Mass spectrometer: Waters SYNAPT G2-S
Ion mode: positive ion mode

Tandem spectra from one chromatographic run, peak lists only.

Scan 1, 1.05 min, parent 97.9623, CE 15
56.642|100
59.579|29
70.088|33
88.714|48
93.823|21
95.358|48
95.375|30

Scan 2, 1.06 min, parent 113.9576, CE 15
72.930|100

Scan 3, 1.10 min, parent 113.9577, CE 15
63.243|41
65.192|100
74.048|63
79.683|69
91.369|55
107.052|59
112.370|29

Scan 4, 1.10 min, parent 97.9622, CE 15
53.301|100

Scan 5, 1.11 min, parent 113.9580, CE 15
54.172|100
63.869|56
90.447|53
92.439|75
108.021|67
110.606|61

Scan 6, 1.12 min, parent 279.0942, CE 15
94.997|11
128.058|22
133.018|12
145.015|22
171.029|13
173.047|36
179.794|13
183.029|12
195.927|12
201.040|96
201.046|76
201.208|21
202.046|41
279.096|100

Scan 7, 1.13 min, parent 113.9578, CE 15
64.157|19
67.017|52
72.933|21
83.576|41
89.713|56
93.741|100

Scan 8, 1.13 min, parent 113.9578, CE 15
74.835|100
109.578|48

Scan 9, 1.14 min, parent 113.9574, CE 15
53.304|67
64.690|100
72.932|73
90.284|80
97.117|77
107.117|53
110.424|83

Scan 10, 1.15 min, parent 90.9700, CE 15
58.039|55
65.464|27
69.611|100
81.231|47
86.667|36

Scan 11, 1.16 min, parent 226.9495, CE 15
84.952|71
90.968|100
110.888|58
113.958|45
132.897|65
191.063|48

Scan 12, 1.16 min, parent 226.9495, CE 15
156.938|100

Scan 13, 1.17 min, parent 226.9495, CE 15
94.110|24
125.084|95
145.977|41
166.061|100
177.989|32
178.152|65
182.988|25
187.893|24
191.805|54

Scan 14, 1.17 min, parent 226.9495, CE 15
53.543|57
129.668|100
157.199|36
187.944|57

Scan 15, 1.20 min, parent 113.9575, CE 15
52.498|35
55.800|19
55.859|21
63.173|22
78.138|36
80.821|56
81.237|100
85.894|21
85.914|68
113.959|26

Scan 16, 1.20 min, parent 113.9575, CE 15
78.398|74
111.846|100

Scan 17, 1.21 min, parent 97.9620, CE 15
53.939|34
70.640|39
72.798|100
80.632|23
94.194|32

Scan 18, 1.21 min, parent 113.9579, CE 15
56.808|70
62.590|68
73.527|64
76.162|64
85.120|100
100.718|79

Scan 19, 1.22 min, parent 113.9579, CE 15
73.108|50
89.403|100
94.474|68

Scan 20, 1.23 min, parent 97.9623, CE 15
51.257|47
54.899|84
58.562|47
67.499|100

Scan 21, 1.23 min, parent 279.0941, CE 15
77.032|22
94.997|7
129.061|10
139.125|7
171.029|7
172.039|7
173.046|14
179.028|11
180.863|9
201.044|100
201.200|7
202.046|15
248.985|7
279.094|66

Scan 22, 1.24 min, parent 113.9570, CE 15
53.856|96
98.556|100

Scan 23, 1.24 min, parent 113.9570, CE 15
112.587|100

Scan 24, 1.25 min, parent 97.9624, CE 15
88.936|100

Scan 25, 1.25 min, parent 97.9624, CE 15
71.338|100

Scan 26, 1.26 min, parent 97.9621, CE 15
68.220|91
73.993|100

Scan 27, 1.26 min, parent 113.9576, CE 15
61.143|100
61.234|69
69.468|36
75.198|44
113.958|38

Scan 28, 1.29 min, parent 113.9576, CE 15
103.885|100

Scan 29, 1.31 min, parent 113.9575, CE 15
80.960|74
98.720|83
104.475|100
105.185|30
105.373|85

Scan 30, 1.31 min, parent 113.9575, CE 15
96.637|100

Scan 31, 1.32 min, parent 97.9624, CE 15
70.854|37
74.199|51
75.651|68
78.142|100
79.193|41
94.806|59

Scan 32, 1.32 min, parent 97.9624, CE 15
81.031|100

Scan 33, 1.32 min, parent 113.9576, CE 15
63.702|41
73.316|43
80.186|51
85.198|100
103.772|76

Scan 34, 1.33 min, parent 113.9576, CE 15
57.932|100
73.059|88
92.050|80

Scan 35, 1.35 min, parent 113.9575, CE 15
73.938|100
76.381|45
106.500|48
110.914|38

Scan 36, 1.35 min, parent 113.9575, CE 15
97.610|100

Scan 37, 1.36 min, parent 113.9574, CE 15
57.975|71
59.175|79
63.370|39
78.770|55
80.794|47
85.745|100
102.631|68
110.412|47

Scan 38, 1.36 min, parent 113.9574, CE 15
102.310|100

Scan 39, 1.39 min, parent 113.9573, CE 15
55.042|79
68.943|30
71.978|59
72.932|100

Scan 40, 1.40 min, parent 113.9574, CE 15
59.806|68
63.124|73
65.561|64
67.185|100
100.439|51

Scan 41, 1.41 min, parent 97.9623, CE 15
54.659|100
55.023|35
57.817|18
77.716|15
83.972|21
87.468|12
87.477|26
94.124|10

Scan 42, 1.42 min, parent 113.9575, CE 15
51.988|100

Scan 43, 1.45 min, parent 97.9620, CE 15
50.495|65
55.411|65
70.022|100

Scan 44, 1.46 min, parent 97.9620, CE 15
88.294|100

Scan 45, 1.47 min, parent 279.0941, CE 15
110.897|6
133.014|6
157.014|5
171.029|11
173.047|25
174.051|7
182.916|4
183.029|7
201.043|100
202.042|8
208.885|4
212.106|5
275.991|7
279.096|83

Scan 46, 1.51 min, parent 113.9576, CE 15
63.446|100

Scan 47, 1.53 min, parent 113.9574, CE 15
53.727|100
91.170|96
112.162|96

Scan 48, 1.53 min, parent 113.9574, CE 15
72.930|53
89.274|100
98.516|73
105.041|50

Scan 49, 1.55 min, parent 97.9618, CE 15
94.968|100

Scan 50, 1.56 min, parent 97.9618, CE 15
89.247|100

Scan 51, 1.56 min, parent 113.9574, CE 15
113.955|100

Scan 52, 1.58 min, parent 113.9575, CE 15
97.181|100

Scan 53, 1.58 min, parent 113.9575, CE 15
76.990|100

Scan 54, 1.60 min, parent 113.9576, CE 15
72.930|42
73.563|50
87.274|59
88.613|48
93.912|31
94.885|85
99.511|28
102.518|93
106.248|37
112.278|100

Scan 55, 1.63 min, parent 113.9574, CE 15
50.470|100

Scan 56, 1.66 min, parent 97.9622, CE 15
83.270|100

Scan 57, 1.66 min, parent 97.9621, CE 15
53.837|36
59.203|38
63.493|38
63.713|30
82.360|32
84.872|40
86.755|100
88.031|38
90.040|46
95.727|45

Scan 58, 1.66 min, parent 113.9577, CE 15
54.391|49
59.429|100

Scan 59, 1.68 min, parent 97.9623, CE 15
55.221|100

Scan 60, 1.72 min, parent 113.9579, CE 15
58.312|24
89.742|36
92.159|100
93.911|27
97.557|29

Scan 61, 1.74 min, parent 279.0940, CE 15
97.126|12
102.038|9
122.018|7
171.032|15
172.931|12
173.046|31
183.032|6
198.927|9
201.043|100
202.047|10
220.791|12
222.763|6
267.810|11
279.096|95

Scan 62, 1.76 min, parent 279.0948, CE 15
94.999|8
129.065|6
133.013|7
153.067|5
154.075|7
167.166|5
171.032|12
172.859|8
173.048|32
174.050|6
201.043|100
202.049|10
206.774|6
279.097|85

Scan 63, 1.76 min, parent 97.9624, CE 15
85.550|100

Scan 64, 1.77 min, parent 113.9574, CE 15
56.032|53
79.536|33
101.487|100
101.600|47
110.259|29

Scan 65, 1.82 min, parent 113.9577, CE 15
95.631|100

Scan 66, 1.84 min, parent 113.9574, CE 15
53.436|78
64.187|39
64.293|75
76.890|68
78.162|24
86.687|42
87.107|39
94.640|28
98.250|51
105.366|98
110.353|100
112.368|66

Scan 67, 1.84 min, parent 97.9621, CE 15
56.856|100

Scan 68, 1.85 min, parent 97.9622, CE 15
52.495|47
66.271|48
71.372|30
76.423|100
77.521|52
81.354|28
86.745|40

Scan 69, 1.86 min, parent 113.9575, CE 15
57.362|100
63.306|47
111.848|58

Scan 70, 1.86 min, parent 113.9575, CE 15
109.528|100

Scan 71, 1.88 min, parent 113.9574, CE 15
55.093|31
58.531|26
76.707|30
77.756|47
86.447|26
97.526|30
100.461|100
110.529|61

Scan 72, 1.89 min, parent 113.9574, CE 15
71.483|100

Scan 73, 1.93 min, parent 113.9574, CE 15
52.009|49
64.193|100
89.506|59
99.212|64
102.607|39

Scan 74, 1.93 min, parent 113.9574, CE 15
64.601|19
99.659|100
111.101|48

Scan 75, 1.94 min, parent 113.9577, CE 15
79.993|52
93.045|45
94.072|55
113.957|100

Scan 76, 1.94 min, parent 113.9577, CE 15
81.650|40
113.959|100

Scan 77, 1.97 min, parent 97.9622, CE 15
55.708|65
72.810|100
77.966|62
85.934|93
86.702|52
95.826|78

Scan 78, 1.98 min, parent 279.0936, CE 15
128.055|5
129.062|9
152.056|5
170.023|8
171.032|6
172.117|4
173.047|8
183.029|5
198.861|6
199.028|7
201.044|100
202.048|16
259.848|4
279.098|69

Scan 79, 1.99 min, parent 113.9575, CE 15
108.780|100

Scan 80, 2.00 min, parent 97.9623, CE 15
64.633|27
67.284|31
82.375|29
84.711|67
86.183|88
94.236|100

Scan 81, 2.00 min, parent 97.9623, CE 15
79.724|100

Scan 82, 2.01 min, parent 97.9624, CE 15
56.634|43
60.659|85
65.870|67
67.173|100
84.777|47

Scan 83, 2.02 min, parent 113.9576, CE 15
70.045|79
74.073|99
86.933|100
107.883|89

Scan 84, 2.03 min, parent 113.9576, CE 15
77.116|52
79.666|100
101.940|89

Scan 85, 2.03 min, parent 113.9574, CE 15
63.243|100
63.394|65
66.326|70
72.678|50
78.498|50
106.537|50
110.384|47

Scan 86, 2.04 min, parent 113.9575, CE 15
51.006|43
72.486|100
75.502|36
81.048|52

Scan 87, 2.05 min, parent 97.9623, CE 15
53.282|37
57.539|100
57.952|42
59.594|38
78.080|43
85.459|34

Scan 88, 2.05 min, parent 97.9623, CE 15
92.300|100

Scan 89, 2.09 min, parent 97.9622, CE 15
57.504|100

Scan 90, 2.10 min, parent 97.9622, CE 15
68.510|100

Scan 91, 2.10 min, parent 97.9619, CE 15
62.771|100
